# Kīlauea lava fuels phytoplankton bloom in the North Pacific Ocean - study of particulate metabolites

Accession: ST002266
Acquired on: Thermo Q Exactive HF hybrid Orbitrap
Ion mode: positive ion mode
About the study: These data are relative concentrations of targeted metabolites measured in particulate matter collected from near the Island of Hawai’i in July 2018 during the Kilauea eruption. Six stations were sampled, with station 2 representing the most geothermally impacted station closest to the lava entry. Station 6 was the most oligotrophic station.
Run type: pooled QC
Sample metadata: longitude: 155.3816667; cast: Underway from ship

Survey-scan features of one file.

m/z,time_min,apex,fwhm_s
193.1201,0.83,8.7e4,2
177.1315,0.84,2.5e5,3
144.9344,0.84,9.7e4,3
207.0687,0.84,7.4e5,3
175.1190,0.84,2.2e5,3
110.5212,0.84,1.7e5,5
111.5218,0.84,1.2e5,4
288.2031,0.84,1.1e5,3
191.9561,0.84,6.3e4,2
168.0961,0.85,3.8e5,2
245.9357,0.85,2.0e5,9
244.0238,0.85,1.9e5,23
266.8836,0.85,1.9e5,5
144.6052,0.85,1.7e5,3
145.0496,0.85,1.4e5,6
270.9100,0.85,1.1e5,4
316.9777,0.85,1.1e5,5
235.9068,0.85,1.0e5,3
332.9551,0.85,7.8e4,3
292.3758,0.85,7.3e4,2
99.0132,0.85,1.4e5,3
293.8550,0.85,1.3e5,4
325.3474,0.85,1.2e5,3
90.5074,0.85,1.2e5,5
570.7132,0.85,8.2e4,2
287.3970,0.85,6.5e4,2
112.0183,0.86,8.7e5,4
303.8839,0.86,8.2e5,5
203.9308,0.86,6.1e5,3
275.8890,0.86,4.4e5,5
117.9598,0.86,4.2e5,3
109.5220,0.86,3.5e5,4
98.0140,0.86,2.5e5,3
215.0888,0.86,1.5e5,2
131.5336,0.86,1.4e5,3
146.9352,0.86,1.0e5,2
98.0605,0.86,8.2e4,3
268.0792,0.87,9.2e5,2
110.5220,0.87,6.4e5,2
185.9647,0.87,5.9e5,4
213.9829,0.87,5.8e5,3
141.9834,0.87,5.4e5,3
100.5104,0.87,4.9e5,4
112.9671,0.87,4.5e5,4
221.9413,0.87,4.5e5,3
109.0227,0.87,4.4e5,2
167.9986,0.87,4.0e5,4
158.9861,0.87,3.7e5,4
186.9810,0.87,3.6e5,3
205.9278,0.87,3.6e5,4
99.0141,0.87,3.4e5,1
144.9381,0.87,3.2e5,4
181.9882,0.87,3.2e5,3
125.0963,0.87,2.9e5,38
223.9384,0.87,2.7e5,4
127.0755,0.87,2.5e5,83
155.9909,0.87,2.2e5,3
111.5222,0.87,2.2e5,2
137.9875,0.87,2.2e5,17
176.9519,0.87,2.1e5,3
140.9958,0.87,1.8e5,3
118.9676,0.87,1.8e5,3
273.8610,0.87,1.7e5,2
187.9617,0.87,1.7e5,4
276.9080,0.87,1.7e5,2
161.9695,0.87,1.7e5,5
286.9367,0.87,1.6e5,2
215.9834,0.87,1.5e5,4
140.9617,0.87,1.4e5,4
183.9858,0.87,1.4e5,4
135.9702,0.87,1.4e5,2
196.0168,0.87,1.3e5,10
107.0859,0.87,1.3e5,55
146.1539,0.87,1.1e5,2
133.9303,0.87,1.1e5,2
127.9723,0.87,1.0e5,3
113.0171,0.87,9.8e4,3
224.0117,0.87,9.0e4,1
262.9125,0.87,8.5e4,2
207.9249,0.87,8.2e4,1
144.1383,0.87,7.9e4,2
301.8884,0.87,7.3e4,3
111.9687,0.87,7.1e5,4
205.0894,0.87,6.5e5,2
180.9898,0.87,3.9e5,3
218.1387,0.87,3.1e5,4
177.0580,0.87,3.0e5,2
162.9486,0.87,2.7e5,4
129.9791,0.87,2.7e5,11
146.0924,0.87,2.7e5,2
133.9747,0.87,2.6e5,4
133.9269,0.87,2.5e5,3
97.5148,0.87,2.4e5,9
196.0479,0.87,2.4e5,10
138.9953,0.87,2.3e5,10
114.9644,0.87,2.3e5,3
262.8880,0.87,2.3e5,11
114.9718,0.87,2.2e5,35
290.0612,0.87,1.9e5,2
215.9800,0.87,1.9e5,2
151.9408,0.87,1.6e5,4
239.9519,0.87,1.5e5,3
173.9567,0.87,1.5e5,4
167.1067,0.87,1.4e5,118
176.9539,0.87,1.4e5,5
213.9596,0.87,1.4e5,6
290.7932,0.87,1.2e5,2
278.9051,0.87,1.1e5,1
108.5179,0.87,1.1e5,3
339.0687,0.87,1.1e5,3
293.9993,0.87,9.8e4,2
98.9617,0.87,9.6e4,2
125.9643,0.87,8.9e4,1
213.0774,0.87,7.9e4,2
330.1592,0.87,7.9e4,2
190.1438,0.88,9.2e5,2
125.0791,0.88,7.1e5,1
90.9482,0.88,5.2e5,3
151.9374,0.88,5.1e5,3
116.9722,0.88,4.7e5,3
228.0978,0.88,4.0e5,2
234.9471,0.88,3.1e5,9
97.0844,0.88,3.0e5,1
168.5650,0.88,2.4e5,19
221.0078,0.88,2.4e5,26
140.9513,0.88,1.8e5,5
97.9692,0.88,1.5e5,3
157.1223,0.88,1.5e5,31
158.9723,0.88,1.1e5,4
143.9590,0.88,1.0e5,2
251.8791,0.88,6.8e4,1
394.1885,0.88,8.9e5,1
405.1795,0.88,6.4e5,1
228.1343,0.88,5.5e5,2
99.0445,0.88,2.5e5,7
196.0968,0.88,2.1e5,3
105.0037,0.88,1.7e5,3
188.0917,0.88,1.5e5,3
222.5834,0.88,1.4e5,5
197.9921,0.88,1.3e5,13
105.0339,0.88,8.6e4,2
212.0740,0.89,6.9e5,63
172.1332,0.89,6.6e5,3
260.1969,0.89,5.9e5,2
348.0704,0.89,5.6e5,2
480.2005,0.89,3.2e5,1
130.0864,0.89,3.0e5,2
332.0755,0.89,2.4e5,1
113.0600,0.89,2.2e5,42
212.1282,0.89,2.1e5,1
97.0653,0.89,2.0e5,86
139.1118,0.89,1.9e5,42
169.0972,0.89,1.8e5,2
143.0702,0.89,1.6e5,7
108.9586,0.89,1.0e5,2
141.0545,0.89,9.5e4,4
151.1118,0.89,8.7e4,62
533.2391,0.89,7.3e5,1
184.1332,0.89,6.8e5,2
182.1176,0.89,6.5e5,1
317.1344,0.89,6.2e5,2
202.1074,0.89,6.2e5,1
597.2682,0.89,4.1e5,1
206.0756,0.89,3.4e5,1
158.1540,0.89,3.2e5,2
173.1000,0.89,3.0e5,1
345.0460,0.89,2.5e5,1
109.1015,0.89,2.1e5,65
111.0808,0.89,2.0e5,35
424.1441,0.89,2.0e5,1
236.0950,0.89,1.7e5,1
213.1234,0.89,1.6e5,2
276.1554,0.89,1.3e5,2
111.0444,0.89,1.2e5,12
192.0786,0.89,1.2e5,1
169.0859,0.89,1.0e5,121
242.1499,0.90,8.7e5,1
586.2767,0.90,6.1e5,1
194.1289,0.90,5.7e5,2
183.0765,0.90,5.2e5,1
402.1621,0.90,4.2e5,2
126.0664,0.90,4.2e5,1
250.6001,0.90,3.6e5,2
351.1163,0.90,3.4e5,2
101.0601,0.90,2.9e5,37
180.1362,0.90,2.9e5,2
229.1547,0.90,2.4e5,2
245.0988,0.90,2.3e5,2
500.1932,0.90,1.9e5,1
406.1532,0.90,1.9e5,1
222.9838,0.90,1.8e5,2
119.0356,0.90,1.2e5,2
93.0704,0.90,9.1e4,34
189.0048,0.90,8.8e5,2
232.0604,0.90,7.8e5,2
288.1918,0.90,6.0e5,2
209.0445,0.90,5.6e5,2
202.1802,0.90,5.1e5,2
191.0339,0.90,4.9e5,2
218.0048,0.90,4.7e5,2
